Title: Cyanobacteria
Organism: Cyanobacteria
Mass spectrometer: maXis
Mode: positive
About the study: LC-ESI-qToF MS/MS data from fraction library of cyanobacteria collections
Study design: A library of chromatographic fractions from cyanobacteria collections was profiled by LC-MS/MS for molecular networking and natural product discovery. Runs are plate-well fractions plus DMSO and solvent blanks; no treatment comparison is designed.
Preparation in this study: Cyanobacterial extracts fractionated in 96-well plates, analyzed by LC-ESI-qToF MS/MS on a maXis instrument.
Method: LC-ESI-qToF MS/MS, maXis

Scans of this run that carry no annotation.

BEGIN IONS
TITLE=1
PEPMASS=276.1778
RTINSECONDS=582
251.118 100
246.128 27
260.123 25
239.117 18
230.112 16
216.097 12
247.131 11
201.090 9
209.108 8
236.097 8
214.099 8
202.096 8
223.100 8
252.121 7
END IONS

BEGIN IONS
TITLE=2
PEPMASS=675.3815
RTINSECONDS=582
587.263 100
588.275 71
584.238 63
565.282 62
585.237 35
529.254 29
573.246 29
501.226 25
589.277 21
551.328 19
616.260 19
556.230 18
599.251 18
140.951 18
END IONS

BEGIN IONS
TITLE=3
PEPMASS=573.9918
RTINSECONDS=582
565.401 100
565.904 58
254.141 57
133.084 51
439.253 49
288.916 47
155.096 42
141.060 41
571.939 41
497.218 37
572.315 35
506.038 35
439.763 34
565.990 33
END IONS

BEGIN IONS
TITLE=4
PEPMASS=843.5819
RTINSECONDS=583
587.463 100
813.479 64
603.457 34
829.473 25
814.483 24
715.368 21
230.992 21
588.466 21
811.466 19
812.471 18
353.266 17
809.445 15
349.235 13
579.276 12
END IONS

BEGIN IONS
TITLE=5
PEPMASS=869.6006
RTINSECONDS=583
867.445 100
767.354 84
583.254 83
286.979 68
387.027 68
755.357 55
851.446 52
459.052 49
655.271 49
584.251 48
849.431 42
252.975 40
270.984 39
725.339 38
END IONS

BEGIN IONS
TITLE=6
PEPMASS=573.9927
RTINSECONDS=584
217.196 100
398.299 100
565.894 94
572.412 89
464.243 87
507.314 85
517.712 85
226.951 83
166.087 82
566.395 80
144.072 78
271.983 78
509.665 78
450.767 76
END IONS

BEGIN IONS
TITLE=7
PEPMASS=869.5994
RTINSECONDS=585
583.252 100
655.268 67
270.983 64
851.454 59
767.364 59
387.033 59
459.054 58
286.980 47
168.953 36
471.126 32
242.985 30
768.361 29
656.273 27
585.201 27
END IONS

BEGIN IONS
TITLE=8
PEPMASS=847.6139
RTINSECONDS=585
813.478 100
587.463 89
814.481 54
829.474 49
588.465 34
715.365 31
603.461 29
830.476 21
815.477 19
349.232 17
589.467 15
507.361 11
353.265 11
635.405 11
END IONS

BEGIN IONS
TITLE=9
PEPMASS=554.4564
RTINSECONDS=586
552.899 100
543.392 95
551.891 91
552.394 80
551.357 60
552.267 60
543.881 51
166.090 51
551.270 50
399.779 32
417.241 32
552.349 29
446.313 26
336.752 26
END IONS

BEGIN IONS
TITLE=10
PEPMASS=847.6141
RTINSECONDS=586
587.464 100
813.478 94
603.457 47
588.466 32
814.485 26
815.475 22
522.592 22
830.474 19
829.472 18
715.368 16
353.267 16
349.235 15
523.599 13
350.237 11
END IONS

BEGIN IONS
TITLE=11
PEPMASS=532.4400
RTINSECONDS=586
529.877 100
521.363 95
265.171 76
463.066 72
233.068 67
177.109 62
188.098 62
334.818 62
362.955 62
530.374 62
530.440 62
312.850 58
398.892 58
529.782 58
END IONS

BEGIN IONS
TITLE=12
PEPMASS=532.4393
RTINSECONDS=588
521.869 100
529.879 96
530.386 61
221.138 37
226.952 35
254.150 35
166.087 34
521.372 32
395.218 31
529.355 31
522.367 30
477.340 28
395.248 28
133.081 27
END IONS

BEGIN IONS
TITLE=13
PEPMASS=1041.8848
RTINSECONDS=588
313.269 100
450.836 75
494.562 72
891.445 72
1038.769 72
272.924 71
284.904 71
519.254 70
1038.698 70
558.242 68
917.370 67
939.558 67
196.950 65
472.128 65
END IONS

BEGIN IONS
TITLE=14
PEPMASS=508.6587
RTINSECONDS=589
499.337 100
166.085 93
416.198 92
373.714 88
351.711 86
298.166 85
209.220 80
506.607 76
256.305 75
492.548 75
209.085 73
415.257 71
441.291 69
422.212 68
END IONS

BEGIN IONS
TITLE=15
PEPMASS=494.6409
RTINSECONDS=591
242.281 100
226.953 74
309.187 74
262.863 73
475.352 68
472.800 67
473.272 67
102.090 64
442.157 63
489.580 63
492.546 63
270.322 60
277.778 60
491.449 60
END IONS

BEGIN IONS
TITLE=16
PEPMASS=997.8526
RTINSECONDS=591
995.590 100
466.534 71
437.287 66
467.548 66
203.143 64
508.573 63
542.342 63
329.252 62
522.602 62
669.343 62
854.516 62
957.450 60
226.949 59
377.200 59
END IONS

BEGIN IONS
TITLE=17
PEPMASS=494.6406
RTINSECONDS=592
242.282 100
226.948 96
270.317 85
492.552 83
288.916 58
133.090 53
113.914 44
356.990 44
463.773 44
254.280 42
417.239 40
177.117 39
242.963 39
277.258 39
END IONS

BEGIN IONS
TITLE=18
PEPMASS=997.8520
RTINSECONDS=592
696.121 100
900.351 84
271.001 81
226.951 78
255.154 78
519.159 75
329.248 73
738.435 71
518.810 67
756.329 67
949.399 67
422.892 65
465.090 65
522.577 65
END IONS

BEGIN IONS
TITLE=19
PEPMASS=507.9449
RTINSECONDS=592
499.352 100
499.869 44
373.216 35
504.822 21
320.005 21
336.265 21
177.112 20
197.118 20
500.861 19
298.180 19
298.671 19
142.937 18
506.332 18
265.158 18
END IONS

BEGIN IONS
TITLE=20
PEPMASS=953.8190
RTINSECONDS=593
226.953 100
430.910 91
369.131 86
360.990 77
177.087 73
869.471 73
521.483 70
518.370 67
756.361 67
731.448 65
470.224 64
216.930 62
294.005 62
466.533 62
END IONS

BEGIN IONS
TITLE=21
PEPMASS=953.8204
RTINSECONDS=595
226.949 100
583.246 63
522.593 62
373.041 49
129.073 46
430.916 46
450.299 44
613.240 44
915.052 44
158.960 43
270.984 43
949.739 43
482.376 42
494.574 42
END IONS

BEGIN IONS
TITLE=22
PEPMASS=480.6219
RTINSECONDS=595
177.114 100
477.349 90
327.128 88
227.124 83
447.113 81
202.114 80
441.300 71
446.284 71
370.340 70
455.330 70
279.136 68
343.128 64
133.085 63
264.129 63
END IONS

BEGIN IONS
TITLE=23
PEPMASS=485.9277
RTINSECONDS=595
477.337 100
351.200 79
477.831 58
478.347 42
229.150 31
463.293 31
446.818 31
284.968 30
444.201 30
446.011 29
479.251 29
480.049 29
232.128 29
351.704 29
END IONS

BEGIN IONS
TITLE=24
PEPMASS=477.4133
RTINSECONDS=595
351.204 100
475.324 52
166.085 39
352.206 38
340.207 37
341.350 36
232.136 35
102.066 34
124.076 34
276.145 34
392.795 34
44.924 33
375.197 33
421.816 33
END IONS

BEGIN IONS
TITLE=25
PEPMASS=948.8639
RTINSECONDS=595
134.092 100
462.201 100
276.162 91
835.461 91
700.286 85
523.591 82
632.215 82
361.005 80
779.512 80
226.986 78
418.182 78
228.966 75
296.999 71
345.269 71
END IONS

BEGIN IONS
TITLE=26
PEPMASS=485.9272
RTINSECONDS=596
484.099 100
210.114 93
188.104 91
422.221 82
380.286 79
482.808 79
232.127 77
477.332 77
386.380 70
277.155 68
415.241 68
478.337 68
322.319 67
289.159 65
END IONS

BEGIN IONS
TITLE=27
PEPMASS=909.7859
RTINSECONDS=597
226.951 100
906.691 31
662.830 26
377.010 24
494.565 23
623.339 22
446.898 21
167.162 20
550.516 20
531.152 19
294.934 19
398.030 19
426.891 19
85.076 18
END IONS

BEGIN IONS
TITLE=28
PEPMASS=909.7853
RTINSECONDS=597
226.951 100
158.967 37
522.588 36
523.607 35
839.485 28
867.443 27
595.202 24
863.538 23
634.940 23
578.945 23
373.183 22
569.318 22
844.584 22
500.427 21
END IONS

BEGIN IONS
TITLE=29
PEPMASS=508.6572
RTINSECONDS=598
177.114 100
499.345 88
136.905 71
306.893 71
373.171 69
475.316 69
115.036 68
211.136 68
256.297 68
250.140 66
371.336 66
90.975 64
109.114 64
270.319 63
END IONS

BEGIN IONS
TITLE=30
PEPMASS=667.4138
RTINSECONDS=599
479.242 100
507.272 91
566.284 82
593.268 68
567.276 67
561.244 66
565.285 54
503.251 51
537.243 46
552.343 41
594.276 39
426.189 38
664.474 35
264.834 34
END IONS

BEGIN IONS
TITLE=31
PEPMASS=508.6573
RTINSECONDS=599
210.113 100
306.899 100
505.339 98
373.226 92
269.277 87
439.157 85
467.832 85
471.805 85
380.780 79
387.994 77
158.963 69
262.817 69
371.168 69
308.805 67
END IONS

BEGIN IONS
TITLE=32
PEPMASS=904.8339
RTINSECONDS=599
498.904 100
634.879 100
635.317 84
125.146 81
770.876 79
226.953 75
235.007 75
295.167 73
768.737 73
887.392 73
341.273 72
397.403 72
430.955 72
884.484 72
END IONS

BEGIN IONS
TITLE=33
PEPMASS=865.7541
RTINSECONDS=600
767.361 100
583.254 44
768.364 30
655.268 14
851.457 14
270.985 13
749.339 11
459.052 10
584.255 9
286.979 9
625.258 8
226.954 7
755.356 7
471.123 7
END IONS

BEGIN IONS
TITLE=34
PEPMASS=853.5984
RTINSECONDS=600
851.452 100
583.250 54
589.472 20
584.254 19
816.485 15
851.547 14
588.461 13
226.951 13
832.486 12
587.447 10
850.447 10
605.466 9
255.141 9
585.248 9
END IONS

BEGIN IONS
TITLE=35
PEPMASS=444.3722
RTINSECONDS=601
442.309 100
442.366 89
238.906 49
289.146 49
441.303 45
178.119 44
369.796 43
242.924 41
297.318 41
240.914 38
441.351 34
END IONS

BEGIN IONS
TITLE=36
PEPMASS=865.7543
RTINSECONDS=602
767.364 100
583.250 39
768.366 25
749.349 18
851.460 15
459.054 11
655.277 10
769.368 8
852.458 8
584.259 7
511.120 7
750.355 7
595.209 7
571.171 6
END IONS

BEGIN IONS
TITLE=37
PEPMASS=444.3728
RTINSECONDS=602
441.764 100
160.973 91
242.935 91
275.108 89
441.233 84
226.949 82
379.865 82
307.175 73
213.081 65
END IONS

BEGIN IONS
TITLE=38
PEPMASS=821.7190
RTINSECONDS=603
819.505 100
313.276 63
158.967 61
751.598 52
123.136 51
226.955 50
817.524 50
658.419 49
439.175 48
294.949 46
494.571 46
785.543 46
243.174 45
523.602 45
END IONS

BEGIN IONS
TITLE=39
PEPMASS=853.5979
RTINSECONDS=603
851.454 100
583.256 50
816.501 23
595.223 23
226.950 20
815.487 17
851.583 14
584.258 13
585.261 11
259.163 10
597.225 10
125.129 9
306.910 9
588.459 9
END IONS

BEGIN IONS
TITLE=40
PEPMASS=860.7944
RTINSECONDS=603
749.347 100
577.245 68
313.271 55
56.010 50
578.241 49
144.936 42
750.337 41
129.057 38
386.851 38
226.954 37
243.943 35
845.447 35
264.968 34
356.977 34
END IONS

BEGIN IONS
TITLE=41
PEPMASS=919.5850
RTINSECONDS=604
851.465 100
226.950 93
917.488 76
852.463 68
583.252 64
855.477 60
523.593 57
853.473 54
559.768 51
522.600 47
741.365 47
677.996 46
702.881 44
135.831 43
END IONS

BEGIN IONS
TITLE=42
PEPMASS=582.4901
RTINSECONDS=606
579.933 100
430.910 82
217.857 64
164.929 59
549.849 59
396.888 58
579.660 56
158.912 55
362.925 54
446.880 52
448.806 52
411.216 51
579.500 51
200.893 48
END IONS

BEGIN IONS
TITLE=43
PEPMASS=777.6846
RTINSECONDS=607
679.398 100
522.596 86
523.617 61
774.986 54
158.960 51
243.047 50
423.175 50
238.904 49
663.410 49
560.191 48
118.119 47
613.497 47
658.432 46
763.492 46
END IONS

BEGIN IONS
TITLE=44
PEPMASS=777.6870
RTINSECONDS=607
774.484 100
775.528 100
679.408 89
522.596 83
774.895 82
569.318 79
174.936 78
620.324 72
214.152 71
305.204 69
165.161 68
773.629 68
177.090 65
366.902 65
END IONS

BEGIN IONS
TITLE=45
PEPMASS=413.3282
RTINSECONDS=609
410.469 100
301.142 40
411.321 37
411.473 25
413.326 23
303.142 22
371.149 21
134.090 19
396.373 19
352.272 18
104.036 18
109.104 18
344.261 17
344.945 17
END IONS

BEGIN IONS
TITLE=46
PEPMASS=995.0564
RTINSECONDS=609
522.597 100
523.600 45
524.600 13
851.478 3
305.145 2
379.186 2
475.270 2
718.083 2
703.297 2
232.912 2
525.597 2
942.766 2
END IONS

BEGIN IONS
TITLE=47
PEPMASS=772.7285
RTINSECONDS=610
226.953 100
362.918 53
566.893 50
133.087 36
218.022 33
287.828 31
707.499 30
498.918 28
529.087 28
685.129 28
227.962 27
315.988 27
331.187 27
457.057 27
END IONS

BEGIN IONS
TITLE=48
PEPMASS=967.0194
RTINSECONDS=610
494.562 100
495.569 48
495.301 39
226.951 23
496.311 19
907.394 10
839.327 10
497.305 10
660.436 10
137.094 10
796.800 10
207.105 9
763.440 9
835.448 9
END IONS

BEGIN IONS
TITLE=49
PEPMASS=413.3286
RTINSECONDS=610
301.141 100
411.474 67
410.473 49
107.968 30
189.015 30
109.102 29
302.152 28
411.343 28
164.078 26
350.228 25
406.239 25
337.197 24
411.309 23
393.381 21
END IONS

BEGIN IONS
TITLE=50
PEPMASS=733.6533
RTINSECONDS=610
730.572 100
228.951 91
310.851 90
731.928 83
729.508 81
496.575 80
142.940 78
301.201 78
414.269 76
466.542 76
494.555 75
498.897 75
523.589 75
413.265 73
END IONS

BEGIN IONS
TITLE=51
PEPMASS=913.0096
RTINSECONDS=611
522.596 100
523.600 50
524.604 13
909.639 7
226.960 6
415.205 6
332.351 6
824.259 6
711.835 6
910.647 6
341.016 6
502.281 5
702.848 5
311.919 5
END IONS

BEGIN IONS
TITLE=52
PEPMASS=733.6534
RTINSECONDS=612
522.597 100
523.597 81
310.846 77
713.546 72
731.310 70
730.390 66
466.524 56
543.308 56
664.944 55
730.654 55
304.843 53
306.819 51
334.207 51
158.970 50
END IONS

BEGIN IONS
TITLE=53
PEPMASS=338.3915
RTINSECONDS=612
321.314 100
303.302 59
254.246 33
322.319 32
219.211 25
156.141 24
221.225 24
150.138 23
192.187 23
320.340 23
212.208 23
226.211 22
233.232 22
297.092 22
END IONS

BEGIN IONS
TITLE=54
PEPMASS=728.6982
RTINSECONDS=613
164.921 100
660.402 34
524.822 33
232.907 32
160.948 32
712.643 31
300.893 28
711.553 28
109.102 27
433.235 25
470.337 25
686.439 25
185.894 23
609.919 23
END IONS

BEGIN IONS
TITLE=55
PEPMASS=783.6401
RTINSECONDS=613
497.307 100
373.111 99
569.331 95
301.089 93
385.181 89
185.042 48
611.377 45
781.515 42
597.360 39
377.267 36
415.153 36
413.181 35
471.224 34
682.438 33
END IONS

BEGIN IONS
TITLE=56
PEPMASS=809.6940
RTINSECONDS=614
563.462 100
313.272 95
251.204 65
314.277 45
564.471 40
497.320 38
581.481 38
223.201 32
565.474 32
164.917 30
639.372 28
382.828 27
225.102 23
719.449 23
END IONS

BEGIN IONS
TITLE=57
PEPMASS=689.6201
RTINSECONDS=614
313.274 100
109.119 84
686.408 81
603.562 71
142.938 66
239.230 59
371.165 57
155.104 55
528.094 55
333.978 51
437.165 50
668.516 50
686.020 50
686.464 50
END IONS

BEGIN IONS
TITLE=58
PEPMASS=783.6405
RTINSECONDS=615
681.422 100
569.334 50
497.312 48
301.089 44
385.183 44
781.508 31
682.420 30
766.513 29
570.338 25
765.509 25
683.416 25
611.372 24
498.305 24
185.042 23
END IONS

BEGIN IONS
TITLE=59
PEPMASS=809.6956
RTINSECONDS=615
563.464 100
313.275 49
564.470 49
325.236 37
767.323 23
551.257 22
582.481 22
806.623 20
789.475 18
465.256 16
146.125 16
380.101 16
462.250 16
523.612 16
END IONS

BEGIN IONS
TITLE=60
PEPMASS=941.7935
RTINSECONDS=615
226.949 100
892.447 84
891.446 66
768.365 56
939.615 50
522.592 49
810.877 47
387.021 44
939.448 40
227.953 39
869.448 39
809.603 38
343.110 36
769.363 36
END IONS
